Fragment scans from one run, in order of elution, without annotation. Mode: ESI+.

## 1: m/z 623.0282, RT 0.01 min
> 393.970 20
> 413.975 10
> 415.973 13
> 455.987 17
> 475.995 20
> 477.988 39
> 540.006 97
> 541.011 12
> 558.016 31
> 623.033 100

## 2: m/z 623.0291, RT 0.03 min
> 393.968 15
> 413.976 8
> 415.971 8
> 455.986 14
> 475.995 18
> 477.988 33
> 540.005 88
> 541.006 11
> 558.018 27
> 623.031 100

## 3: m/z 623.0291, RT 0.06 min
> 393.970 17
> 413.977 9
> 415.972 13
> 455.989 17
> 475.994 17
> 477.990 35
> 540.006 90
> 541.009 12
> 558.017 31
> 623.031 100

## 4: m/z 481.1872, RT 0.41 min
> 261.099 6
> 421.167 14
> 463.179 14
> 481.188 100

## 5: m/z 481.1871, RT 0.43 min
> 261.095 5
> 421.171 7
> 463.179 8
> 481.189 100

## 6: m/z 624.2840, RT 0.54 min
> 120.079 6
> 166.085 7
> 540.005 11
> 622.029 100

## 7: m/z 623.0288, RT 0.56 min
> 120.079 26
> 166.086 22
> 393.970 13
> 455.989 12
> 475.992 14
> 477.988 23
> 540.006 79
> 541.010 11
> 558.016 29
> 623.032 100

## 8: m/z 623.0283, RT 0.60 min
> 331.951 5
> 393.971 11
> 415.970 10
> 455.987 10
> 475.993 10
> 477.990 25
> 540.006 71
> 541.007 6
> 558.017 24
> 623.032 100

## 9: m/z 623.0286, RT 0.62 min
> 393.970 17
> 413.976 10
> 415.973 13
> 455.986 15
> 475.995 14
> 477.988 30
> 540.005 83
> 541.008 11
> 558.016 29
> 623.032 100

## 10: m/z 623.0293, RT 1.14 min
> 393.970 16
> 413.975 11
> 415.970 9
> 455.987 13
> 475.991 19
> 477.988 29
> 540.006 89
> 541.009 10
> 558.015 29
> 623.032 100

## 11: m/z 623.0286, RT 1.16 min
> 393.970 21
> 413.977 9
> 415.970 8
> 455.988 13
> 475.993 16
> 477.988 27
> 540.004 84
> 541.011 9
> 558.016 25
> 623.032 100

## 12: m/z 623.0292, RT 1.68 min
> 393.968 14
> 413.977 11
> 415.973 10
> 455.985 13
> 475.993 21
> 477.987 31
> 540.007 79
> 541.008 10
> 558.016 24
> 623.032 100

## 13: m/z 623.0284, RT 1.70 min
> 393.971 10
> 413.978 8
> 415.973 13
> 455.987 8
> 475.993 15
> 477.989 31
> 540.007 81
> 541.012 8
> 558.019 26
> 623.032 100

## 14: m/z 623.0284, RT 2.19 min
> 393.970 22
> 413.980 11
> 415.975 9
> 455.989 21
> 475.996 20
> 477.988 37
> 540.005 100
> 541.010 10
> 558.015 29
> 623.032 95

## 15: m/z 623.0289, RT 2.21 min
> 331.953 11
> 393.970 15
> 415.971 12
> 455.987 14
> 475.994 22
> 477.987 34
> 540.004 87
> 541.010 15
> 558.016 26
> 623.032 100

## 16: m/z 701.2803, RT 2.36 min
> 231.096 7
> 359.124 4
> 438.248 4
> 602.043 5
> 644.000 12
> 701.282 100

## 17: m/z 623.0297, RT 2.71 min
> 393.969 9
> 413.975 7
> 415.972 11
> 455.988 9
> 475.996 12
> 477.987 22
> 540.005 68
> 541.004 6
> 558.014 22
> 623.033 100

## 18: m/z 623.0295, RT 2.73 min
> 393.969 17
> 413.974 12
> 415.971 10
> 455.989 15
> 475.995 21
> 477.988 39
> 540.006 90
> 541.008 9
> 558.015 34
> 623.032 100

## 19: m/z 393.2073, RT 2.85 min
> 70.065 4
> 86.096 7
> 110.066 4
> 115.084 4
> 119.048 5
> 120.081 5
> 136.076 11
> 179.092 4
> 237.077 4
> 393.208 100

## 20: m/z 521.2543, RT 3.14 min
> 70.066 11
> 101.069 7
> 136.077 10
> 151.084 7
> 181.128 7
> 201.121 12
> 229.111 9
> 232.092 8
> 292.131 7
> 521.258 100

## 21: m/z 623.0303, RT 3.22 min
> 393.972 13
> 415.972 7
> 455.986 10
> 475.993 16
> 477.989 31
> 485.059 20
> 540.005 79
> 541.009 7
> 558.018 23
> 623.032 100

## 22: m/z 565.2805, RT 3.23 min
> 120.079 5
> 136.074 6
> 181.021 22
> 199.111 4
> 213.059 5
> 313.063 4
> 339.061 6
> 562.308 4
> 563.295 5
> 565.284 100

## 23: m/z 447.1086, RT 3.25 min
> 132.995 27
> 151.006 28
> 169.016 17
> 175.005 58
> 193.017 55
> 211.027 100
> 229.037 100
> 311.060 38
> 329.069 91
> 330.068 11

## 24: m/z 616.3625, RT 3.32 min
> 86.095 38
> 183.113 24
> 185.089 53
> 201.124 33
> 272.158 37
> 280.166 43
> 387.220 100
> 477.986 43
> 540.005 94
> 558.015 27

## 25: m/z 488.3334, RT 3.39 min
> 84.080 6
> 120.080 11
> 135.118 7
> 145.099 7
> 201.131 7
> 209.126 5
> 217.083 5
> 229.152 7
> 345.140 8
> 488.337 100

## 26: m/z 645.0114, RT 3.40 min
> 89.059 83
> 199.095 53
> 215.138 60
> 428.247 54
> 558.774 73
> 559.278 48
> 568.275 45
> 622.029 55
> 631.363 91
> 645.015 100

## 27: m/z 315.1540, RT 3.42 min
> 139.049 20
> 189.044 32
> 207.056 17
> 227.102 17
> 233.070 25
> 271.128 15
> 277.094 27
> 293.144 50
> 303.104 21
> 315.155 100

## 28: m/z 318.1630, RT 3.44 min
> 120.083 65
> 124.074 97
> 129.102 49
> 138.092 51
> 168.102 58
> 180.103 53
> 183.080 49
> 188.071 100
> 196.092 50
> 236.203 55

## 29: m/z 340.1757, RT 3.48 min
> 89.059 11
> 136.074 19
> 164.070 10
> 183.070 9
> 214.105 11
> 221.135 9
> 315.177 9
> 337.171 9
> 337.667 13
> 340.176 100

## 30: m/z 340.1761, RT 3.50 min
> 137.057 20
> 139.075 20
> 164.069 78
> 165.070 34
> 166.085 21
> 177.111 23
> 182.076 29
> 196.092 22
> 337.671 19
> 340.176 100

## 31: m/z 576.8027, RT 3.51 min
> 141.100 19
> 169.096 23
> 209.102 11
> 286.175 100
> 287.180 14
> 298.145 10
> 322.188 19
> 387.227 10
> 434.213 10
> 546.251 15

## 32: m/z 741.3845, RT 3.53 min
> 129.106 2
> 132.990 2
> 215.137 2
> 441.184 2
> 611.089 2
> 696.461 2
> 741.389 100

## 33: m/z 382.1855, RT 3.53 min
> 83.084 12
> 89.058 15
> 120.079 29
> 180.099 27
> 188.915 11
> 237.133 19
> 238.106 14
> 379.679 20
> 380.246 11
> 382.188 100

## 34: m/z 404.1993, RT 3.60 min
> 70.064 8
> 86.094 16
> 104.069 8
> 124.074 8
> 173.130 17
> 180.102 10
> 186.127 8
> 244.127 17
> 402.159 9
> 404.198 100

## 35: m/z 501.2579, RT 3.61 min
> 89.059 7
> 180.098 6
> 229.154 9
> 351.039 6
> 410.704 5
> 429.051 6
> 498.248 15
> 498.757 9
> 499.245 7
> 501.258 100

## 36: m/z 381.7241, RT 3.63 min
> 84.077 17
> 89.060 100
> 133.084 23
> 144.077 19
> 177.113 15
> 180.103 17
> 196.087 18
> 277.095 24
> 337.176 22
> 380.155 16

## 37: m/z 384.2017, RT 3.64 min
> 89.056 5
> 144.077 5
> 178.120 5
> 224.055 6
> 246.108 7
> 260.135 4
> 265.064 5
> 299.008 7
> 382.169 9
> 384.201 100

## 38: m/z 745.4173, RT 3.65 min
> 89.059 6
> 123.042 2
> 133.086 3
> 219.079 3
> 502.251 4
> 549.236 2
> 588.237 2
> 742.386 3
> 743.293 2
> 745.424 100

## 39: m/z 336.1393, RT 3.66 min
> 84.959 4
> 122.058 6
> 122.097 5
> 136.074 76
> 140.068 7
> 162.091 5
> 164.069 100
> 165.073 12
> 182.079 10
> 262.928 4

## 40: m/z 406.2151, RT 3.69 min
> 89.058 3
> 133.085 4
> 178.121 4
> 180.100 4
> 205.127 5
> 224.126 3
> 301.173 3
> 343.144 4
> 403.713 4
> 406.218 100

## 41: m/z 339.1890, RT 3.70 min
> 84.043 4
> 136.075 97
> 137.078 6
> 164.070 100
> 165.072 10
> 180.102 4
> 182.081 17
> 183.082 5
> 186.922 4

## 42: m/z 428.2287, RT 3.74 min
> 89.057 5
> 133.086 8
> 144.079 4
> 302.138 8
> 304.129 4
> 425.220 6
> 425.724 7
> 426.190 4
> 426.223 5
> 428.230 100

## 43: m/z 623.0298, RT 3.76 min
> 331.955 8
> 393.969 18
> 413.977 9
> 415.972 14
> 455.988 14
> 475.992 17
> 477.991 34
> 540.006 90
> 558.019 28
> 623.031 100

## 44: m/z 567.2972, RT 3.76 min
> 237.122 19
> 246.108 7
> 265.117 7
> 293.185 7
> 306.189 6
> 564.290 26
> 564.787 11
> 565.230 6
> 565.257 8
> 567.299 100

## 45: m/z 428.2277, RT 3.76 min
> 180.097 5
> 232.928 6
> 285.095 5
> 302.142 7
> 368.156 6
> 400.715 6
> 408.184 5
> 426.226 8
> 426.718 9
> 428.230 100

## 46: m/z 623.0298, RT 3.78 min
> 393.970 14
> 413.976 7
> 415.971 14
> 455.988 18
> 475.993 15
> 477.992 34
> 540.007 78
> 541.008 9
> 558.018 24
> 623.032 100

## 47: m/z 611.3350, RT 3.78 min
> 343.163 34
> 344.171 33
> 345.181 49
> 346.189 15
> 470.268 52
> 486.261 49
> 487.267 11
> 591.319 13
> 609.330 24
> 611.338 100

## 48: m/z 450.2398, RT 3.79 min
> 89.056 4
> 168.098 4
> 177.110 4
> 361.139 10
> 379.165 6
> 447.190 4
> 447.233 9
> 447.741 6
> 448.219 5
> 450.242 100

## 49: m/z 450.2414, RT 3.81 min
> 86.096 7
> 180.099 9
> 187.084 8
> 209.098 8
> 290.109 7
> 319.097 7
> 359.262 7
> 379.157 7
> 447.231 20
> 450.244 100

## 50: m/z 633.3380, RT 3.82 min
> 126.089 6
> 289.158 7
> 295.122 7
> 305.173 6
> 393.214 6
> 491.136 6
> 609.113 6
> 630.332 24
> 631.324 11
> 633.336 100

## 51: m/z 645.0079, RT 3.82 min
> 180.103 55
> 416.146 26
> 611.322 39
> 611.829 100
> 612.328 59
> 619.302 27
> 619.810 24
> 622.028 39
> 643.313 48
> 645.003 49

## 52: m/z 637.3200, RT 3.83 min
> 343.164 36
> 344.173 100
> 345.175 18
> 469.254 16
> 470.259 7
> 512.239 14
> 637.323 33

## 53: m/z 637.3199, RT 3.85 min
> 343.164 29
> 344.173 100
> 345.175 22
> 469.256 21
> 470.261 7
> 512.240 14
> 513.242 4
> 637.323 45

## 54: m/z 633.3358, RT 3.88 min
> 133.085 11
> 229.117 14
> 305.196 10
> 343.164 13
> 344.172 15
> 437.230 11
> 469.261 21
> 630.321 17
> 630.832 17
> 633.338 100

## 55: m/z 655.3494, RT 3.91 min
> 89.060 10
> 133.081 8
> 180.099 9
> 305.180 8
> 424.138 8
> 509.205 7
> 652.338 15
> 652.881 8
> 653.301 9
> 655.349 100

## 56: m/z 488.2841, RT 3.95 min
> 120.079 6
> 178.096 19
> 180.100 7
> 184.110 4
> 196.106 100
> 197.109 7
> 207.032 10
> 225.044 4
> 474.363 6
> 488.287 14

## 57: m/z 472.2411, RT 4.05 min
> 124.073 9
> 168.066 5
> 180.101 100
> 181.104 18
> 303.168 14
> 304.171 5
> 347.157 12
> 348.159 6

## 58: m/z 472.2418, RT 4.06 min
> 124.074 7
> 168.065 6
> 180.101 100
> 181.104 12
> 303.169 16
> 304.176 6
> 347.157 15

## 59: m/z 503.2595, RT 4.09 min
> 86.095 4
> 126.088 4
> 164.049 4
> 180.101 7
> 194.081 4
> 210.126 11
> 273.121 4
> 345.141 4
> 362.156 4
> 503.261 100

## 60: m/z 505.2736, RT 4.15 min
> 126.090 5
> 180.102 7
> 470.261 5
> 503.262 100
> 505.275 38

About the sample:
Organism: Homo sapiens
MS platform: maXis
Study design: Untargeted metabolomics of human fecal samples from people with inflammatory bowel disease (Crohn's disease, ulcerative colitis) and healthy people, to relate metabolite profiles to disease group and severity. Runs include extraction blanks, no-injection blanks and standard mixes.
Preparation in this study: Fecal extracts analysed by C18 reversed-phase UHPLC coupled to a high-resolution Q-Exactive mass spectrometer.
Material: feces
Clinical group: ulcerative colitis
Dataset: IBD Severity Part 2 Human Samples
